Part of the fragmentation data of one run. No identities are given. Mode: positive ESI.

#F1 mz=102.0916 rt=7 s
S [15-50%] | 60.0817
VS [>50%] | 60.0452, 102.0887

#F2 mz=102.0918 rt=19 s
S [15-50%] | 60.0816
VS [>50%] | 60.0453, 102.0887

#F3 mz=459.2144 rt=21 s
W [<4%] | 190.0586, 235.0901, 193.0593, 206.0787, 191.0665
M [4-15%] | 180.0754
S [15-50%] | 225.0961
VS [>50%] | 207.0852, 431.1938

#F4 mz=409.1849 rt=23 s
M [4-15%] | 136.9394, 308.8505, 212.9707, 234.9176, 310.9481
S [15-50%] | 114.8929, 112.8954, 212.8694
VS [>50%] | 409.1836, 310.8474

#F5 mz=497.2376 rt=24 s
M [4-15%] | 414.8965
S [15-50%] | 234.9168, 398.9248, 300.9462, 332.8951
VS [>50%] | 316.9207, 136.9399, 218.9426, 497.2368

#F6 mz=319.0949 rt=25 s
W [<4%] | 220.9038, 258.9796, 274.9112
M [4-15%] | 234.9170
S [15-50%] | 236.9154, 218.9441
VS [>50%] | 138.9384, 319.0973, 136.9400, 220.9416

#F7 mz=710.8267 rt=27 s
S [15-50%] | 332.8950, 234.9194, 316.9217, 530.8341, 334.8952, 650.7790, 425.1367, 236.9130
VS [>50%] | 612.8495, 514.8753

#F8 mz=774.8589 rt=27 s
M [4-15%] | 398.9236, 480.9245, 234.9161, 218.9428
S [15-50%] | 594.8822, 496.9030, 316.9208, 578.9041, 676.8761
VS [>50%] | 774.8614

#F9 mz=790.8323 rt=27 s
S [15-50%] | 610.8553, 594.8796, 316.9190, 512.8779, 332.8959, 496.9055, 414.8952, 234.9185, 692.8422
VS [>50%] | 790.8302

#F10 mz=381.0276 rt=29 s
S [15-50%] | 381.0280
VS [>50%] | 283.0493

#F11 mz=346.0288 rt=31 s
M [4-15%] | 285.9999, 240.0285
S [15-50%] | 214.0512, 115.1234, 196.0403, 258.0355, 242.0090, 328.0109
VS [>50%] | 302.0291, 284.0202

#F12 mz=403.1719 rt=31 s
S [15-50%] | 343.0632, 305.1029, 265.1062, 387.1936, 321.0829, 343.1060, 136.9430, 249.1145
VS [>50%] | 119.0503, 283.1200

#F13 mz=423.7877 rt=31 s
S [15-50%] | 415.2551, 353.2646, 405.9532, 112.8972, 284.0469
VS [>50%] | 389.2579, 379.9315, 389.2217, 347.0261, 307.9026

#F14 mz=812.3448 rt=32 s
VS [>50%] | 425.1367, 426.1409

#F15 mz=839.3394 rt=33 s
M [4-15%] | 839.3397
VS [>50%] | 453.1667, 425.1361

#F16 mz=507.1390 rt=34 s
M [4-15%] | 507.1392, 409.1632
VS [>50%] | 425.1362

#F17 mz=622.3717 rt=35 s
W [<4%] | 454.1871, 437.2001, 453.1668, 234.9108, 453.1489
M [4-15%] | 426.1374, 387.1745, 337.1059
S [15-50%] | 219.1736
VS [>50%] | 622.3781

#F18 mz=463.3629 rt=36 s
W [<4%] | 445.3385, 428.2641, 427.3204, 409.3014, 446.2986, 403.0978, 365.1348, 376.2506
S [15-50%] | 88.1122
VS [>50%] | 463.3634

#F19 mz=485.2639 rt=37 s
W [<4%] | 425.1188, 283.1744, 409.1605, 425.1547, 245.0490, 185.0073, 476.8474, 450.3593
S [15-50%] | 71.0609
VS [>50%] | 485.2640

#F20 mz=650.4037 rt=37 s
W [<4%] | 453.1710, 119.0837, 281.1378, 203.1460
M [4-15%] | 415.2160, 454.1683
S [15-50%] | 219.1729
VS [>50%] | 650.4023

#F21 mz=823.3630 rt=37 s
M [4-15%] | 453.1681
S [15-50%] | 823.3691, 409.1618
VS [>50%] | 437.1942

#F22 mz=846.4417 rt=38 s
W [<4%] | 397.2003, 295.1171
M [4-15%] | 119.0850, 281.1381, 135.0797
S [15-50%] | 846.4432
VS [>50%] | 415.2107, 432.2374

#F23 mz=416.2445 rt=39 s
W [<4%] | 107.0862, 133.0638, 281.1376, 398.2058, 91.0539
M [4-15%] | 135.0796, 136.0829, 282.1405
VS [>50%] | 119.0853, 120.0885

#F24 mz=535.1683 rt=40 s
M [4-15%] | 535.1671, 437.1928
VS [>50%] | 453.1669

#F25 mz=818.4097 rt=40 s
W [<4%] | 135.0805
M [4-15%] | 404.2073, 119.0844, 281.1349
S [15-50%] | 818.4160, 387.1837
VS [>50%] | 415.2114, 432.2383

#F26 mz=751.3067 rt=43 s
M [4-15%] | 453.1687
S [15-50%] | 751.3113, 337.1043
VS [>50%] | 437.1929

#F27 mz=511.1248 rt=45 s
W [<4%] | 395.0984
M [4-15%] | 96.9215, 451.1642, 388.2009
S [15-50%] | 437.1955, 494.2163, 97.0763, 452.1653
VS [>50%] | 453.1673, 511.1258

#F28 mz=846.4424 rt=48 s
W [<4%] | 135.0797
M [4-15%] | 119.0851, 281.1379
S [15-50%] | 432.2379, 846.4435
VS [>50%] | 415.2113

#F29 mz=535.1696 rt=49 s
M [4-15%] | 437.1912
S [15-50%] | 535.1688, 475.1537
VS [>50%] | 453.1676

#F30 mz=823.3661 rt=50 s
W [<4%] | 439.1978, 408.1884, 407.1783
M [4-15%] | 455.1703, 454.1699, 438.1924
S [15-50%] | 409.1643, 453.1670
VS [>50%] | 437.1937, 823.3729

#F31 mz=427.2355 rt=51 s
W [<4%] | 410.3104, 391.3178, 119.0851, 363.3208, 409.3352, 283.1799, 410.2843, 409.3062
S [15-50%] | 59.0628
VS [>50%] | 427.2361

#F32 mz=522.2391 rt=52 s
W [<4%] | 105.0691, 119.0489
M [4-15%] | 385.1695, 337.0227, 265.1062, 260.9932
S [15-50%] | 393.0895, 522.2441, 505.2214
VS [>50%] | 449.1494

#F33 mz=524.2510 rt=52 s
W [<4%] | 377.0915
M [4-15%] | 331.1280, 507.2299, 433.1537, 387.1923
S [15-50%] | 524.2545, 395.1008
VS [>50%] | 451.1653

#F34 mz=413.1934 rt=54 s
W [<4%] | 111.0456, 105.0709
M [4-15%] | 119.0833, 395.1808, 353.0234
S [15-50%] | 115.0748, 263.1293
VS [>50%] | 413.1974, 133.0648, 279.1235

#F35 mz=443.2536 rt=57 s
W [<4%] | 119.0857, 147.1183, 425.3699, 408.3321, 426.3281, 425.3542
M [4-15%] | 389.3394, 407.3527
S [15-50%] | 59.0624
VS [>50%] | 443.2550

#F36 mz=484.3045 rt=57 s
W [<4%] | 395.3306, 385.3504
M [4-15%] | 389.3386
S [15-50%] | 467.3722, 449.3621, 88.1122, 403.3549, 413.3421
VS [>50%] | 484.3066, 431.3515

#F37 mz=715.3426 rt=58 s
W [<4%] | 611.1506, 655.1617
M [4-15%] | 655.1317, 301.1433
VS [>50%] | 437.1928

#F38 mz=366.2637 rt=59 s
W [<4%] | 265.1473, 279.0911
S [15-50%] | 366.2645
VS [>50%] | 88.1130

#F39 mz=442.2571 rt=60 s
M [4-15%] | 425.3230, 397.2091, 407.2636, 425.3694, 263.1298, 119.0821, 291.2455, 279.2340
S [15-50%] | 389.3487
VS [>50%] | 442.2602

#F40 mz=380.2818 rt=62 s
W [<4%] | 149.0203
M [4-15%] | 363.2938, 346.0058, 338.9613, 339.2199, 321.2212, 60.0820, 264.2718
S [15-50%] | 380.2794
VS [>50%] | 102.1284

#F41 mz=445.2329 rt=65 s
W [<4%] | 428.2227, 325.1741, 427.3107, 410.3437, 120.0882, 119.0893, 88.1101, 428.3681
S [15-50%] | 59.0620
VS [>50%] | 445.2355

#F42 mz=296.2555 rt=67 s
W [<4%] | 121.0279
M [4-15%] | 205.0853
S [15-50%] | 279.1584, 296.2564
VS [>50%] | 149.0229

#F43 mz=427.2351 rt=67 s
W [<4%] | 391.3236, 88.1124, 133.0656, 386.2170, 367.2259, 306.8579, 410.3860, 409.2774
S [15-50%] | 59.0623
VS [>50%] | 427.2343

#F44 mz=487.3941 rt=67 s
S [15-50%] | 406.3775, 452.3678, 88.1137, 416.3707, 263.2339
VS [>50%] | 434.3699, 281.2524, 470.2889, 299.2584, 470.3846

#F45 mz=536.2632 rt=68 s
M [4-15%] | 393.0852, 223.1690, 449.1521, 105.0693, 399.1853
S [15-50%] | 519.4056, 483.3904
VS [>50%] | 519.2390, 501.3943, 536.2631

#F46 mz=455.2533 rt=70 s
W [<4%] | 419.3465, 395.3502, 437.3546, 401.3401, 119.0833, 438.3508, 391.3474, 307.2513
S [15-50%] | 59.0627
VS [>50%] | 455.2500

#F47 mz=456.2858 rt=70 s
W [<4%] | 439.3484, 403.3261, 385.3123, 397.2057, 88.1132, 439.3266
M [4-15%] | 156.1380, 59.0627, 421.3321
VS [>50%] | 456.2844

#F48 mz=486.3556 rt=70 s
M [4-15%] | 405.3745, 469.2735, 399.2447, 391.3582
S [15-50%] | 88.1126, 415.3574, 433.3661, 451.3781, 469.3810
VS [>50%] | 486.3488

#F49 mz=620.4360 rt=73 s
M [4-15%] | 527.3464, 329.2366, 357.2661, 343.2424, 527.3715, 567.3954
S [15-50%] | 603.4133, 499.3274
VS [>50%] | 620.4366, 585.3986

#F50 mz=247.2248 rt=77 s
M [4-15%] | 107.0887, 103.0553, 57.0741, 69.0679, 127.9520, 112.0421, 104.9929
S [15-50%] | 230.1515, 212.1340
VS [>50%] | 247.2257

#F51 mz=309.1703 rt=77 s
M [4-15%] | 159.0797, 201.0897, 187.1079, 151.0927
S [15-50%] | 292.2553, 309.1674, 159.1164
VS [>50%] | 133.0641, 231.1025, 249.1143

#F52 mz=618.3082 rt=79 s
W [<4%] | 104.1058, 439.1890, 499.2017, 514.3337, 600.4246
M [4-15%] | 502.2625, 319.1953, 455.1877
S [15-50%] | 558.2837
VS [>50%] | 618.3075

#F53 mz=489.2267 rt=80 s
W [<4%] | 471.2824, 436.3743, 120.0893, 431.1579, 125.0976
M [4-15%] | 416.2220, 119.0838
S [15-50%] | 59.0620
VS [>50%] | 489.2277, 472.2979

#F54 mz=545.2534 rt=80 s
W [<4%] | 543.6117, 86.0975
M [4-15%] | 105.1098, 124.9997
S [15-50%] | 185.0760, 104.1069
VS [>50%] | 184.0730, 527.3325

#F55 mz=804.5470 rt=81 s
W [<4%] | 599.4282, 542.3305
M [4-15%] | 513.3386, 683.4384, 427.2702, 257.1726, 343.2465
S [15-50%] | 787.5259
VS [>50%] | 804.5451, 769.5078

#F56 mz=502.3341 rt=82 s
W [<4%] | 257.1751, 399.2367, 229.1456
M [4-15%] | 330.2797, 427.2669, 171.1017, 359.2081
S [15-50%] | 361.2741, 484.2823
VS [>50%] | 485.3134

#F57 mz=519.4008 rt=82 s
M [4-15%] | 403.3588, 313.2715, 465.3714, 502.3295
S [15-50%] | 314.2778, 459.2492, 146.9812
VS [>50%] | 519.4030, 460.2534, 501.3944

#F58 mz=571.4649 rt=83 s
M [4-15%] | 59.0639, 104.1084, 536.3996, 124.9993, 293.1985, 86.0962
S [15-50%] | 553.3550, 185.0764
VS [>50%] | 571.4678, 184.0724

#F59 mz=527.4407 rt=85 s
W [<4%] | 385.2719, 467.2790, 510.3771, 301.1414, 219.1734
S [15-50%] | 59.0624, 386.2797, 468.2751, 509.2834
VS [>50%] | 527.4404

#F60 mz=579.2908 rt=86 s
W [<4%] | 562.2753, 519.3298
M [4-15%] | 520.3414, 184.0717, 503.3284
S [15-50%] | 579.2939
VS [>50%] | 521.3430, 301.1404

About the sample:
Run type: pooled QC
Method: reversed-phase LC-MS positive mode QTOF
Title: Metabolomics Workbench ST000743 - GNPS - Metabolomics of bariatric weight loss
